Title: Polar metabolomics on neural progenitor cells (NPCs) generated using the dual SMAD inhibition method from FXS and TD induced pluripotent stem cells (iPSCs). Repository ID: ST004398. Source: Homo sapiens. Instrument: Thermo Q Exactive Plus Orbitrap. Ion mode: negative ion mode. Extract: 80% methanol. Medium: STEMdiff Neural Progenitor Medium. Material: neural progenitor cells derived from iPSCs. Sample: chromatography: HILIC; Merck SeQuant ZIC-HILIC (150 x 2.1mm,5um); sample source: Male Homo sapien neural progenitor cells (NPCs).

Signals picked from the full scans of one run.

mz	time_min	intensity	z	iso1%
100.998	4.20	2.1e6	-	-
94.003	4.20	1.9e6	-	-
76.003	4.20	1.6e6	-	-
75.007	4.20	1.2e6	-	-
441.210	4.22	2.5e6	-	-
220.101	4.25	3.8e7	1	10
87.007	4.25	3.2e6	-	-
93.033	4.32	2.4e6	-	-
107.035	4.37	3.2e7	1	5
145.051	4.37	1.4e7	1	8
132.056	4.37	1.4e7	-	-
131.035	4.37	8.6e6	-	-
148.051	4.37	6.8e6	-	-
120.055	4.37	6.7e6	-	-
157.051	4.37	6.2e6	-	-
118.040	4.37	6.1e6	-	-
130.040	4.37	5.8e6	1	8
122.035	4.37	5.7e6	-	-
105.045	4.37	5.6e6	-	-
121.051	4.37	5.3e6	1	6
133.051	4.37	5.2e6	1	7
123.055	4.37	4.5e6	-	-
124.050	4.37	4.3e6	-	-
186.078	4.37	4.3e6	-	-
147.067	4.37	3.8e6	-	-
93.008	4.37	3.3e6	-	-
90.008	4.37	3.3e6	-	-
189.077	4.37	2.8e6	-	-
121.040	4.37	2.7e6	-	-
172.062	4.37	2.6e6	1	10
198.078	4.37	2.5e6	-	-
173.046	4.37	2.4e6	-	-
146.035	4.37	2.4e6	-	-
202.073	4.37	2.3e6	-	-
161.046	4.37	2.2e6	-	-
160.051	4.37	2.1e6	-	-
94.003	4.37	2.1e6	-	-
119.024	4.37	1.9e6	-	-
213.089	4.37	1.9e6	-	-
150.030	4.37	1.9e6	-	-
158.046	4.37	1.8e6	-	-
184.062	4.37	1.7e6	-	-
117.019	4.37	1.7e6	-	-
138.030	4.37	1.5e6	-	-
225.089	4.37	1.5e6	-	-
201.078	4.37	1.4e6	-	-
185.082	4.37	1.4e6	-	-
174.066	4.37	1.2e6	-	-
228.089	4.37	1.2e6	-	-
196.062	4.37	1.1e6	-	-
218.103	4.41	5.9e7	1	9
437.214	4.41	4.0e6	-	-
122.035	4.48	3.5e6	-	-
88.039	4.53	1.3e6	-	-
106.040	4.60	7.2e7	1	5
105.045	4.60	6.0e6	-	-
123.055	4.60	4.1e6	-	-
81.044	4.60	3.5e6	-	-
146.071	4.60	2.5e6	1	9
117.020	4.60	1.6e6	-	-
88.039	4.60	1.2e6	-	-
130.050	4.65	2.3e6	-	-
181.050	4.67	1.2e6	-	-
83.024	4.72	1.7e7	-	-
81.044	4.72	3.9e6	1	5
82.040	4.72	3.5e6	-	-
117.019	4.72	1.3e6	-	-
92.024	4.74	5.6e6	-	-
122.035	4.74	5.3e6	1	6
121.051	4.74	5.2e6	-	-
175.062	4.74	3.6e6	1	8
124.050	4.74	3.6e6	-	-
110.035	4.74	3.0e6	-	-
190.072	4.74	1.8e6	1	9
216.088	4.74	1.7e6	-	-
164.071	4.82	8.7e6	1	9
100.998	4.84	2.9e6	-	-
117.020	4.84	1.4e6	-	-
212.094	4.93	1.2e6	-	-
89.023	4.96	9.2e6	-	-
160.060	5.01	4.7e6	-	-
93.033	5.01	2.1e6	-	-
89.020	5.08	1.2e6	-	-
106.040	5.10	5.2e7	-	-
131.035	5.10	5.1e6	-	-
105.044	5.10	4.4e6	-	-
74.023	5.10	1.6e6	-	-
117.019	5.10	1.1e6	-	-
91.027	5.12	1.4e6	-	-
187.041	5.15	1.5e7	1	6
93.033	5.15	2.2e6	-	-
89.023	5.17	1.9e8	1	3
186.045	5.17	3.7e6	-	-
146.045	5.22	2.3e6	-	-
89.023	5.24	1.7e8	1	0
106.040	5.29	4.3e7	-	-
130.086	5.29	8.8e6	1	7
105.044	5.29	3.7e6	-	-
93.033	5.32	2.2e6	1	9
83.024	5.36	1.3e7	-	-
91.029	5.39	8.5e6	-	-
131.035	5.39	5.8e6	-	-
148.051	5.39	5.2e6	-	-
120.055	5.39	5.0e6	1	7
134.035	5.39	5.0e6	-	-
105.045	5.39	4.7e6	-	-
118.040	5.39	4.6e6	-	-
92.024	5.39	4.4e6	1	4
123.055	5.39	3.8e6	1	7
89.023	5.43	3.8e7	-	-
196.072	5.43	1.1e7	1	8
128.034	5.43	6.6e6	-	-
217.083	5.43	3.8e6	1	9
434.172	5.46	7.1e6	1	16
455.182	5.48	4.5e6	1	18
89.023	5.50	2.6e7	-	-
134.035	5.50	3.7e6	-	-
105.044	5.50	3.5e6	-	-
122.974	5.50	1.4e6	-	-
122.035	5.55	2.9e6	-	-
237.081	5.55	2.7e6	-	-
128.034	5.57	3.3e7	1	6
475.190	5.57	3.0e7	1	18
79.955	5.57	2.0e6	-	-
237.091	5.58	3.8e8	1	8
235.076	5.60	2.1e6	1	15
107.035	5.62	1.5e7	-	-
131.035	5.62	4.2e6	-	-
238.089	5.62	2.0e6	-	-
121.028	5.62	1.6e6	1	7
237.101	5.63	1.7e6	-	-
259.073	5.64	1.5e6	1	12
427.103	5.70	1.2e6	-	-
497.173	5.76	4.4e6	-	-
429.119	5.76	2.7e6	1	16
144.029	5.83	2.3e6	1	7
126.018	5.83	1.2e6	-	-
411.057	5.83	1.1e6	1	18
86.023	5.86	1.7e6	-	-
106.040	5.88	3.7e7	-	-
81.044	5.88	3.1e6	1	5
74.023	5.88	1.5e6	-	-
91.029	5.90	7.0e6	-	-
92.024	5.90	4.2e6	-	-
118.040	5.90	3.9e6	-	-
96.055	5.90	1.2e6	-	-
338.073	5.91	1.4e6	-	-
116.034	5.93	2.3e6	-	-
146.045	5.95	2.5e7	1	6
189.040	6.00	1.7e6	1	10
106.040	6.19	4.2e7	-	-
107.035	6.19	2.1e7	-	-
91.029	6.19	6.9e6	-	-
134.035	6.19	4.4e6	-	-
120.055	6.19	4.3e6	-	-
122.035	6.19	3.9e6	1	6
94.003	6.19	1.3e6	-	-
191.019	6.33	4.2e6	1	7
129.018	6.38	4.2e6	1	6
89.023	6.40	1.1e7	-	-
116.070	6.43	5.8e6	1	6
91.029	6.52	6.2e6	-	-
76.969	6.52	1.2e6	-	-
93.033	6.57	2.3e6	-	-
91.029	6.64	5.0e6	-	-
92.024	6.64	2.9e6	-	-
114.055	6.66	1.1e7	1	6
180.066	6.76	7.5e6	1	9
202.048	6.76	1.3e6	1	13
383.123	6.76	1.2e6	1	18
134.035	6.85	3.7e6	-	-
172.957	6.88	1.8e6	-	-
106.040	7.00	3.9e7	-	-
94.979	7.04	7.7e6	-	-
106.040	7.14	5.1e7	-	-
109.039	7.14	1.5e7	-	-
92.024	7.14	5.6e6	-	-
82.028	7.14	5.2e6	1	4
107.024	7.14	3.6e6	-	-
81.044	7.14	3.1e6	1	6
108.019	7.14	3.0e6	-	-
111.019	7.14	2.3e6	-	-
125.034	7.14	2.3e6	-	-
86.023	7.14	2.1e6	-	-
115.014	7.14	1.2e6	-	-
287.052	7.16	1.7e6	1	11
107.035	7.19	2.7e7	-	-
91.029	7.19	8.9e6	-	-
122.035	7.19	6.1e6	1	6
120.055	7.19	5.1e6	1	7
105.045	7.19	4.8e6	1	8
124.050	7.19	3.5e6	-	-
95.024	7.19	2.7e6	-	-
94.003	7.19	1.9e6	-	-
117.020	7.19	1.5e6	-	-
138.030	7.19	1.4e6	-	-
135.029	7.21	3.2e7	1	4
323.079	7.21	2.0e6	1	12
106.040	7.35	5.1e7	-	-
132.056	7.35	1.3e7	-	-
131.035	7.35	7.1e6	1	5
90.008	7.35	2.4e6	-	-
152.045	7.35	1.6e6	-	-
116.024	7.35	1.6e6	-	-
201.078	7.35	1.3e6	-	-
228.089	7.35	1.2e6	-	-
245.043	7.38	4.0e6	1	5
378.098	7.38	1.1e6	1	15
165.039	7.40	3.8e6	-	-
80.915	7.40	1.6e6	-	-
78.917	7.40	1.2e6	-	-
239.003	7.43	1.7e6	-	-
217.048	7.45	1.8e7	1	7
208.934	7.45	7.7e6	-	-
181.071	7.45	4.3e6	1	7
210.931	7.45	3.0e6	-	-
286.912	7.45	2.4e6	-	-
284.049	7.45	2.1e6	-	-
363.023	7.45	1.5e6	1	13
285.046	7.45	7.8e6	1	4
128.891	7.50	9.3e6	-	-
132.885	7.50	3.8e6	-	-
96.921	7.50	1.3e6	-	-
92.927	7.52	8.9e6	-	-
94.924	7.52	6.6e6	-	-
314.906	7.52	1.2e6	-	-
106.040	7.54	3.2e7	-	-
89.023	7.54	1.2e7	-	-
144.869	7.54	1.3e6	-	-
312.909	7.57	3.0e6	1	24
276.932	7.57	1.2e6	-	-
330.919	7.57	3.0e6	1	28
258.921	7.57	2.1e6	-	-
198.954	7.59	3.7e6	-	-
252.942	7.59	1.4e6	-	-
290.088	7.64	1.6e6	1	13
176.056	7.66	4.0e6	1	7
158.045	7.66	1.2e6	-	-
96.968	7.71	1.5e7	-	-
130.888	7.71	1.1e7	1	10
98.965	7.71	5.3e6	-	-
129.892	7.71	1.4e6	-	-
146.866	7.71	1.3e6	-	-
378.098	7.73	2.7e6	1	14
232.924	7.73	1.7e6	-	-
282.034	7.73	1.4e6	-	-
319.007	7.74	6.1e6	1	16
308.099	7.74	5.8e6	1	14
283.030	7.74	4.8e6	1	7
275.054	7.74	3.4e6	-	-
361.007	7.74	2.3e6	1	12
318.010	7.74	1.6e6	-	-
215.032	7.76	1.2e8	1	7
106.040	7.76	4.3e7	-	-
89.023	7.76	2.3e7	1	3
118.050	7.76	1.0e7	1	4
98.023	7.76	3.4e6	-	-
93.008	7.76	3.2e6	-	-
94.003	7.76	1.5e6	-	-
140.045	7.76	1.3e6	-	-
75.007	7.76	1.2e6	-	-
277.051	7.76	1.2e6	-	-
226.996	7.78	4.7e7	1	7
128.034	7.78	1.5e7	-	-
173.008	7.78	6.0e6	1	7
99.007	7.78	4.1e6	-	-
129.018	7.78	3.8e6	1	5
226.012	7.78	3.8e6	1	7
191.019	7.78	3.2e6	-	-
208.985	7.78	3.1e6	-	-
111.007	7.78	2.4e6	1	6
117.018	7.78	2.1e6	-	-
192.066	7.78	1.4e6	-	-
112.987	7.78	1.1e6	-	-
210.982	7.78	1.1e6	-	-
74.023	7.83	1.3e6	-	-
195.050	7.85	2.9e7	1	7
91.029	7.88	4.1e6	-	-
165.040	7.88	3.0e6	1	6
383.100	7.88	1.7e6	1	13
106.040	7.90	2.5e7	-	-
130.061	7.92	3.2e6	1	4
171.006	7.95	2.0e6	-	-
89.023	7.97	1.9e7	-	-
88.039	7.97	1.1e7	1	3
91.029	7.97	4.8e6	-	-
367.105	7.99	3.4e6	1	14
129.018	8.02	2.9e6	-	-
179.056	8.02	1.1e6	-	-
176.056	8.06	7.8e6	1	7
147.029	8.06	1.4e6	-	-
346.056	8.07	1.1e6	1	10
158.045	8.09	4.9e6	1	6
123.044	8.09	2.3e6	-	-
145.061	8.11	8.2e7	-	-
325.125	8.12	2.0e6	1	11
109.039	8.13	1.3e7	1	5
83.024	8.13	1.2e7	1	3
145.051	8.13	1.1e7	-	-
91.029	8.13	7.8e6	1	6
131.035	8.13	6.7e6	1	5
148.051	8.13	6.7e6	1	7
122.035	8.13	6.5e6	1	5
134.035	8.13	5.5e6	1	7
136.050	8.13	5.4e6	1	6
163.062	8.13	5.3e6	1	5
121.051	8.13	4.7e6	1	5
120.055	8.13	4.6e6	1	7
105.045	8.13	4.5e6	1	8
118.040	8.13	4.5e6	1	7
130.040	8.13	4.3e6	1	8
82.028	8.13	3.7e6	-	-
107.024	8.13	3.5e6	-	-
123.055	8.13	2.9e6	-	-
90.008	8.13	2.9e6	-	-
121.040	8.13	2.9e6	-	-
93.008	8.13	2.7e6	-	-
125.034	8.13	2.5e6	-	-
187.062	8.13	2.4e6	-	-
108.019	8.13	2.3e6	-	-
149.046	8.13	2.3e6	-	-
172.062	8.13	2.2e6	-	-
160.051	8.13	2.1e6	-	-
202.073	8.13	2.1e6	1	11
173.046	8.13	2.1e6	-	-
119.024	8.13	1.9e6	-	-
97.039	8.13	1.8e6	-	-
111.019	8.13	1.7e6	-	-
86.023	8.13	1.6e6	-	-
152.046	8.13	1.6e6	-	-
190.073	8.13	1.5e6	-	-
139.050	8.13	1.4e6	-	-
150.030	8.13	1.4e6	-	-
111.055	8.13	1.3e6	-	-
123.019	8.13	1.3e6	-	-
94.003	8.13	1.3e6	-	-
166.061	8.13	1.2e6	-	-
96.055	8.13	1.2e6	-	-
108.055	8.13	1.2e6	-	-
225.089	8.13	1.2e6	-	-
134.071	8.13	1.1e6	-	-
183.067	8.13	1.1e6	-	-
228.089	8.13	1.1e6	-	-
205.072	8.13	1.1e6	-	-
363.074	8.14	2.9e6	1	14
142.998	8.16	5.7e6	-	-
319.078	8.16	2.3e6	-	-
218.067	8.16	2.0e6	-	-
662.103	8.16	4.2e6	-	-
313.113	8.16	2.5e6	1	11
540.054	8.18	7.4e6	1	19
127.050	8.21	9.9e6	1	6
146.064	8.21	7.6e6	-	-
124.006	8.21	4.0e6	-	-
189.003	8.23	1.7e6	-	-
365.036	8.23	1.4e6	1	15
175.024	8.25	3.9e8	1	7
359.043	8.25	3.1e7	1	13
115.002	8.25	1.1e7	1	4
87.007	8.25	8.1e6	-	-
358.047	8.25	7.6e6	-	-
174.016	8.25	4.7e6	-	-
93.033	8.25	2.4e6	-	-
375.037	8.25	1.8e6	1	13
121.028	8.25	1.7e6	-	-
351.057	8.26	8.2e6	1	12
89.023	8.28	9.0e6	-	-
373.039	8.28	2.3e6	1	31
109.039	8.30	1.0e7	-	-
83.024	8.30	6.5e6	-	-
91.029	8.30	4.9e6	-	-
124.050	8.30	2.1e6	-	-
147.067	8.30	1.8e6	-	-
379.069	8.30	1.6e6	1	14
138.066	8.30	1.2e6	-	-
343.076	8.32	1.1e6	1	13
83.024	8.37	7.1e6	-	-
131.045	8.37	4.4e6	1	5
136.050	8.37	3.5e6	-	-
93.033	8.37	2.1e6	-	-
113.034	8.37	1.1e6	-	-
161.045	8.39	1.7e7	1	7
99.044	8.39	1.3e6	-	-
188.056	8.42	1.4e7	1	8
74.023	8.42	1.2e6	-	-
231.062	8.42	1.2e6	1	11
328.058	8.42	2.5e6	1	12
106.040	8.44	2.2e7	-	-
93.033	8.49	2.2e6	-	-
261.073	8.49	1.8e6	1	13
338.066	8.49	1.1e6	1	11
635.144	8.49	2.7e6	1	24
613.161	8.49	2.1e6	1	25
306.077	8.51	1.3e8	1	11
74.023	8.51	2.6e6	-	-
152.534	8.51	1.3e6	-	-
272.089	8.52	2.1e6	1	11
91.029	8.53	4.6e6	-	-
134.035	8.53	3.2e6	-	-
124.050	8.53	2.6e6	-	-
